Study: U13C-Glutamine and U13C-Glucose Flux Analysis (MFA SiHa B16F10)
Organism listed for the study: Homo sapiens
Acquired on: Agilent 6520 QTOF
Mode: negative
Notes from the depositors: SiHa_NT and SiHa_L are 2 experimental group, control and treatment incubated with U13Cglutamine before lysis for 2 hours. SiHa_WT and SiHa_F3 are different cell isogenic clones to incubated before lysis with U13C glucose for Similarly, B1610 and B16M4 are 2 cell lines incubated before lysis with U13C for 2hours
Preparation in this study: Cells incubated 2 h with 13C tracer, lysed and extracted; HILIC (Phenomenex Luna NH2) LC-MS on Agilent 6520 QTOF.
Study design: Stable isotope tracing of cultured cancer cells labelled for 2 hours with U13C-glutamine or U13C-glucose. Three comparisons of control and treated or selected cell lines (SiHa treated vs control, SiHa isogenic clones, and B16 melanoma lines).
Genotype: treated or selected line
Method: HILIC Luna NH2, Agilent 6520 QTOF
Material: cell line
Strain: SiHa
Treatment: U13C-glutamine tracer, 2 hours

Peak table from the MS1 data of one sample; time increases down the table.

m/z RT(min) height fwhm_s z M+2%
483.308 27.52 1.1e3 6 - -
595.785 27.52 1.1e3 7 - -
361.190 27.54 1.6e3 133 - -
476.297 27.54 1.2e3 13 - -
478.839 27.54 1.0e3 22 - -
236.173 27.54 9.6e2 10 - -
270.937 27.55 1.3e3 16 - -
673.370 27.55 1.1e3 29 - -
982.995 27.57 1.3e3 5 - -
209.069 27.57 1.1e3 52 - -
377.191 27.57 1.1e3 17 - -
446.273 27.59 1.1e3 12 - -
263.106 27.59 9.7e2 15 - -
521.107 27.60 1.0e3 17 - -
516.800 27.62 1.2e3 17 - -
519.110 27.64 1.6e3 36 - -
492.802 27.64 1.2e3 56 - -
501.843 27.65 1.0e3 7 - -
581.362 27.65 1.0e3 35 - -
448.991 27.67 1.1e3 15 - -
291.096 27.67 9.6e2 12 - -
603.067 27.69 2.5e3 31 - -
215.914 27.69 1.0e3 18 - -
177.040 27.70 2.1e3 32 - -
554.820 27.70 1.4e3 9 - -
334.145 27.70 1.4e3 80 - -
223.029 27.70 1.1e3 19 - -
419.081 27.70 9.7e2 21 - -
270.940 27.72 1.4e3 5 - -
546.099 27.72 1.3e3 8 - -
357.999 27.72 1.2e3 23 - -
340.897 27.72 1.2e3 12 - -
209.066 27.72 1.1e3 13 - -
355.997 27.72 9.6e2 18 - -
982.999 27.74 1.3e3 14 - -
604.067 27.74 1.3e3 23 1 -
427.137 27.74 1.2e3 13 - -
291.101 27.74 9.8e2 8 - -
311.114 27.75 1.9e3 33 - -
235.110 27.75 1.4e3 26 - -
468.160 27.75 1.4e3 10 - -
569.098 27.77 2.1e3 22 - -
494.954 27.77 1.3e3 23 - -
483.295 27.77 9.6e2 8 - -
480.177 27.79 1.5e3 11 - -
587.108 27.79 1.3e3 20 - -
263.099 27.79 1.2e3 11 - -
208.071 27.80 2.3e3 98 - -
647.075 27.80 2.1e3 23 1 -
707.039 27.80 1.3e3 21 1 -
601.233 27.80 1.1e3 12 - -
596.800 27.82 1.3e3 9 - -
143.108 27.82 9.7e2 49 - -
168.965 27.84 1.5e3 82 - -
478.838 27.84 1.3e3 65 - -
613.790 27.84 1.1e3 18 - -
445.132 27.84 1.1e3 16 - -
195.033 27.85 2.8e3 174 - -
177.035 27.85 2.0e3 8 - -
489.292 27.85 1.1e3 30 - -
958.998 27.85 1.0e3 23 - -
285.048 27.87 2.9e3 162 - -
150.935 27.87 1.3e3 26 - -
551.816 27.87 1.2e3 32 - -
293.044 27.87 1.1e3 33 - -
217.099 27.87 1.0e3 9 - -
176.935 27.87 9.7e2 9 - -
288.910 27.89 2.5e3 110 - -
260.919 27.89 2.1e3 45 - -
150.939 27.89 1.2e3 30 - -
380.969 27.89 1.1e3 33 - -
364.890 27.90 1.4e3 88 - -
399.863 27.92 2.8e3 120 - -
177.039 27.92 2.3e3 7 - -
461.290 27.92 1.8e3 63 - -
435.970 27.92 1.1e3 29 - -
637.786 27.92 9.9e2 109 - -
596.809 27.94 1.8e3 20 - -
345.016 27.94 1.4e3 37 - -
560.809 27.94 1.2e3 21 - -
247.043 27.94 1.1e3 19 - -
400.862 27.97 1.6e3 72 - -
192.905 27.97 1.1e3 67 - -
319.888 27.99 1.7e3 96 - -
478.844 27.99 1.4e3 8 - -
643.369 27.99 9.7e2 10 - -
656.792 28.00 2.5e3 121 - -
595.789 28.00 1.4e3 45 - -
320.888 28.00 1.2e3 48 - -
134.974 28.00 1.1e3 114 - -
272.882 28.00 1.0e3 48 - -
272.099 28.00 1.0e3 28 - -
264.008 28.02 2.5e3 58 - -
340.896 28.02 1.3e3 50 - -
441.872 28.04 3.0e3 198 - -
499.844 28.04 2.3e3 183 - -
512.952 28.04 9.9e2 28 - -
638.783 28.05 2.2e3 134 - -
205.160 28.05 1.8e3 23 - -
270.937 28.05 1.4e3 37 - -
433.138 28.05 1.3e3 26 - -
448.266 28.05 1.1e3 23 - -
477.840 28.09 2.8e3 154 - -
350.912 28.09 1.3e3 35 - -
175.959 28.09 1.0e3 11 - -
120.037 28.10 1.3e3 56 - -
519.325 28.10 9.6e2 18 - -
380.972 28.12 1.3e3 10 - -
655.793 28.12 1.2e3 90 - -
407.256 28.12 1.1e3 13 - -
418.244 28.12 1.0e3 15 - -
435.975 28.12 9.9e2 20 - -
554.817 28.14 1.8e3 66 - -
260.919 28.15 2.2e3 92 - -
806.984 28.15 1.3e3 20 - -
430.973 28.15 1.1e3 40 - -
682.790 28.19 1.5e3 130 - -
390.312 28.19 1.3e3 15 - -
515.154 28.19 1.2e3 30 - -
276.927 28.19 1.1e3 9 - -
360.934 28.19 1.0e3 76 - -
317.892 28.20 1.9e3 112 - -
330.910 28.20 1.3e3 30 - -
265.004 28.22 2.0e3 140 - -
177.039 28.22 1.9e3 10 - -
481.174 28.22 1.7e3 29 - -
639.783 28.22 1.2e3 77 - -
437.970 28.22 1.2e3 86 - -
194.903 28.24 2.0e3 10 - -
293.174 28.24 1.3e3 34 - -
475.304 28.24 1.3e3 9 - -
494.948 28.25 1.8e3 132 - -
657.793 28.25 1.4e3 107 - -
199.170 28.25 1.2e3 136 - -
390.961 28.25 1.1e3 10 - -
643.360 28.25 1.1e3 20 - -
433.976 28.25 1.0e3 117 - -
512.951 28.25 9.7e2 50 - -
577.819 28.27 2.8e3 130 - -
580.814 28.27 2.2e3 149 - -
272.104 28.27 9.9e2 14 - -
520.848 28.29 2.4e3 185 1 -
539.143 28.29 1.2e3 50 - -
760.767 28.29 1.0e3 49 - -
596.814 28.30 1.6e3 64 - -
516.809 28.30 1.1e3 6 - -
176.932 28.32 1.1e3 22 - -
314.893 28.34 9.9e2 11 - -
358.990 28.34 9.7e2 19 - -
270.882 28.35 1.4e3 89 - -
177.039 28.37 2.0e3 8 - -
585.342 28.37 1.3e3 15 - -
444.965 28.37 1.2e3 58 - -
273.007 28.37 1.0e3 16 - -
469.234 28.39 1.6e3 16 - -
672.755 28.39 9.7e2 9 - -
501.839 28.40 1.9e3 178 - -
560.807 28.40 1.4e3 107 - -
157.123 28.42 1.6e3 38 - -
607.382 28.42 1.1e3 45 - -
459.304 28.42 9.9e2 13 - -
538.946 28.44 1.5e3 89 - -
304.170 28.44 1.3e3 13 - -
390.964 28.44 1.2e3 23 - -
320.883 28.44 1.1e3 15 - -
202.052 28.45 1.0e3 8 - -
435.972 28.47 1.2e3 111 - -
177.037 28.49 2.5e3 18 - -
120.036 28.49 1.5e3 14 - -
263.098 28.49 1.2e3 7 - -
357.996 28.50 1.6e3 82 - -
447.266 28.50 1.1e3 10 - -
333.268 28.52 2.9e3 44 - -
157.121 28.52 1.4e3 11 - -
209.066 28.52 1.2e3 19 - -
263.103 28.52 1.1e3 11 - -
350.917 28.52 1.0e3 13 - -
410.246 28.54 2.2e3 55 - -
194.937 28.55 2.5e3 15 - -
177.041 28.55 2.3e3 9 - -
293.177 28.57 1.1e3 9 - -
411.243 28.59 1.1e3 28 - -
442.870 28.60 2.0e3 155 - -
313.253 28.60 1.2e3 40 - -
448.264 28.60 1.2e3 22 - -
381.907 28.60 1.0e3 36 - -
233.044 28.62 1.5e3 24 - -
330.910 28.62 1.1e3 12 - -
304.167 28.62 1.1e3 49 - -
553.196 28.64 1.9e3 36 - -
573.187 28.64 1.5e3 40 - -
367.244 28.65 2.7e3 41 1 41
268.155 28.65 1.1e3 29 - -
297.028 28.67 1.2e3 29 - -
276.880 28.67 1.1e3 18 - -
290.062 28.67 1.0e3 25 - -
275.104 28.69 1.7e3 6 - -
602.235 28.69 1.7e3 39 - -
318.148 28.69 1.6e3 175 - -
150.935 28.69 1.1e3 51 - -
514.948 28.70 1.4e3 105 - -
334.145 28.70 1.1e3 22 - -
638.209 28.72 1.3e3 31 1 -
636.210 28.74 2.6e3 31 - -
393.290 28.74 2.6e3 49 1 -
270.939 28.74 1.4e3 37 - -
369.242 28.74 1.1e3 36 - -
764.175 28.74 1.0e3 29 - -
413.864 28.75 3.0e3 17 - -
459.830 28.75 1.1e3 103 - -
340.895 28.75 1.1e3 45 - -
176.931 28.77 1.3e3 6 - -
350.916 28.77 1.0e3 27 - -
661.198 28.77 1.0e3 60 - -
637.207 28.79 2.6e3 35 - -
235.111 28.79 1.0e3 60 - -
194.933 28.80 3.0e3 23 - -
659.199 28.80 2.9e3 76 - -
444.966 28.80 1.3e3 47 - -
763.173 28.80 1.3e3 35 - -
291.093 28.80 1.1e3 13 - -
390.963 28.80 9.8e2 15 - -
622.824 28.82 1.2e3 107 - -
297.153 28.82 1.1e3 9 - -
418.244 28.84 1.1e3 34 - -
700.800 28.84 1.0e3 52 - -
719.187 28.84 1.0e3 26 - -
434.971 28.87 3.1e3 271 - -
514.947 28.87 1.2e3 112 - -
413.861 28.89 3.0e3 52 - -
465.145 28.89 1.7e3 15 - -
439.114 28.90 1.1e3 70 - -
478.839 28.92 1.3e3 67 - -
120.036 28.92 1.3e3 18 - -
196.995 28.92 1.2e3 22 - -
272.098 28.92 1.0e3 22 - -
379.909 28.94 1.7e3 151 - -
407.263 28.94 1.5e3 47 - -
233.042 28.94 1.4e3 11 - -
270.940 28.94 1.1e3 5 - -
202.054 28.94 9.7e2 17 - -
266.151 28.95 2.2e3 61 - -
157.123 28.95 1.6e3 32 - -
293.173 28.95 1.1e3 27 - -
194.904 28.97 2.3e3 7 - -
660.201 28.97 1.7e3 71 - -
537.808 28.97 1.1e3 43 - -
217.102 28.97 1.0e3 27 - -
502.837 28.99 1.4e3 155 - -
286.099 28.99 1.0e3 21 - -
291.098 29.00 1.3e3 16 - -
196.995 29.02 1.2e3 21 - -
447.271 29.02 1.2e3 18 - -
375.004 29.02 9.8e2 79 - -
325.031 29.05 1.1e3 30 - -
448.990 29.07 1.2e3 10 - -
719.220 29.07 1.1e3 23 - -
295.891 29.07 1.0e3 20 - -
475.297 29.09 1.1e3 6 - -
277.122 29.09 1.1e3 53 - -
272.103 29.09 1.0e3 5 - -
247.045 29.10 1.7e3 68 - -
272.882 29.10 9.8e2 55 - -
448.264 29.10 9.8e2 34 - -
439.113 29.10 9.7e2 38 - -
304.172 29.14 1.0e3 10 - -
234.079 29.14 9.9e2 14 - -
380.973 29.14 9.9e2 11 - -
404.230 29.15 1.1e3 38 - -
673.252 29.17 1.3e3 43 - -
400.860 29.17 1.1e3 37 - -
361.189 29.19 1.2e3 80 - -
267.147 29.19 1.0e3 14 - -
120.035 29.20 1.4e3 12 - -
596.812 29.20 1.1e3 16 1 -
437.969 29.20 9.7e2 99 - -
314.897 29.24 9.9e2 12 - -
745.557 29.25 1.8e3 88 - -
233.047 29.25 1.4e3 7 - -
297.028 29.25 1.1e3 14 - -
293.176 29.29 9.7e2 20 - -
263.099 29.30 1.2e3 6 - -
345.015 29.32 1.3e3 41 - -
358.992 29.32 9.9e2 29 - -
194.933 29.34 2.7e3 11 - -
192.904 29.34 1.0e3 52 - -
288.910 29.35 2.2e3 169 - -
330.292 29.35 1.8e3 11 - -
297.031 29.35 1.0e3 13 - -
320.885 29.35 9.9e2 49 - -
325.030 29.37 1.1e3 25 - -
193.055 29.39 2.5e3 115 - -
150.935 29.39 1.2e3 36 - -
196.904 29.40 1.7e3 14 - -
380.967 29.40 1.2e3 21 - -
286.100 29.40 9.6e2 9 - -
355.999 29.44 1.6e3 103 - -
357.995 29.45 1.2e3 24 - -
120.037 29.47 1.5e3 29 - -
432.260 29.47 1.3e3 24 - -
447.269 29.47 1.0e3 17 - -
460.969 29.47 9.9e2 113 - -
194.905 29.49 1.6e3 8 - -
407.264 29.49 1.2e3 34 - -
334.148 29.49 1.2e3 9 - -
254.907 29.49 9.8e2 60 - -
228.206 29.50 1.1e3 33 - -
209.068 29.52 1.6e3 119 - -
270.939 29.52 1.0e3 29 - -
441.131 29.54 1.6e3 81 - -
270.881 29.54 1.1e3 27 - -
461.288 29.54 1.0e3 17 - -
263.103 29.57 1.3e3 16 - -
272.100 29.57 1.1e3 31 - -
177.039 29.60 2.3e3 119 - -
599.237 29.60 1.2e3 22 - -
473.291 29.60 1.1e3 13 - -
176.929 29.60 1.1e3 61 - -
261.127 29.60 1.1e3 9 - -
276.100 29.60 1.0e3 34 - -
168.965 29.65 1.2e3 61 - -
196.995 29.65 1.2e3 32 - -
196.906 29.67 1.3e3 11 - -
194.936 29.69 2.7e3 16 - -
465.150 29.69 1.7e3 7 - -
330.290 29.70 2.3e3 64 - -
465.170 29.74 1.5e3 8 - -
334.144 29.74 1.3e3 64 - -
465.120 29.75 1.7e3 8 - -
622.822 29.75 1.1e3 68 1 39
192.904 29.75 1.1e3 45 - -
538.946 29.77 1.7e3 202 - -
354.856 29.77 1.4e3 88 - -
416.267 29.79 1.1e3 22 - -
553.819 29.79 9.9e2 39 - -
254.907 29.79 9.6e2 15 - -
193.057 29.80 2.2e3 11 - -
407.264 29.80 1.1e3 26 - -
393.291 29.80 1.0e3 47 - -
233.046 29.84 1.7e3 143 - -
150.937 29.84 1.1e3 30 - -
261.128 29.84 1.1e3 23 - -
297.151 29.84 9.7e2 76 - -
211.078 29.85 2.4e3 45 - -
770.569 29.85 1.1e3 107 - -
263.098 29.85 9.9e2 16 - -
228.204 29.87 9.6e2 47 - -
465.148 29.90 1.5e3 5 - -
432.259 29.90 1.1e3 68 - -
297.027 29.92 1.4e3 27 - -
871.662 29.92 1.2e3 8 - -
196.994 29.92 1.1e3 55 - -
413.858 29.94 1.9e3 12 - -
448.988 29.95 1.5e3 241 - -
489.291 29.95 9.7e2 23 - -
194.905 29.97 1.9e3 7 - -
334.147 29.97 1.0e3 12 - -
265.004 29.99 1.2e3 8 - -
247.045 30.00 2.3e3 39 - -
196.905 30.00 1.6e3 63 - -
291.100 30.00 1.3e3 49 - -
275.883 30.02 1.1e3 19 - -
873.671 30.07 1.6e3 124 - -
870.621 30.09 1.7e3 66 - -
416.266 30.09 9.7e2 31 - -
872.675 30.09 9.7e2 32 - -
465.154 30.10 1.5e3 8 - -
794.311 30.14 2.4e3 55 1 -
788.541 30.14 1.2e3 44 1 -
276.932 30.14 1.1e3 26 - -
194.932 30.17 2.6e3 10 - -
829.284 30.17 1.0e3 27 - -
844.606 30.19 1.6e3 85 - -
265.004 30.19 1.3e3 59 - -
155.060 30.19 1.2e3 11 - -
209.069 30.20 1.1e3 10 - -
319.887 30.20 1.1e3 53 - -
270.935 30.20 9.8e2 4 - -
871.678 30.22 1.5e3 115 - -
202.054 30.22 1.1e3 112 - -
371.863 30.22 1.1e3 10 - -
461.279 30.22 9.6e2 12 - -
177.042 30.24 2.0e3 11 - -
247.042 30.25 2.0e3 4 - -
290.060 30.25 1.0e3 104 - -
209.937 30.25 1.0e3 11 - -
175.162 30.29 1.1e3 86 - -
330.913 30.29 1.0e3 36 - -
349.080 30.30 9.7e2 12 - -
353.857 30.32 1.2e3 60 - -
358.882 30.32 1.0e3 16 - -
845.617 30.32 9.9e2 53 - -
358.879 30.34 1.0e3 162 - -
277.121 30.34 9.6e2 52 - -
380.969 30.35 9.6e2 15 - -
247.046 30.37 2.2e3 21 - -
442.868 30.37 1.7e3 34 - -
176.930 30.37 9.6e2 41 - -
312.983 30.39 1.6e3 7 - -
494.949 30.39 1.2e3 19 - -
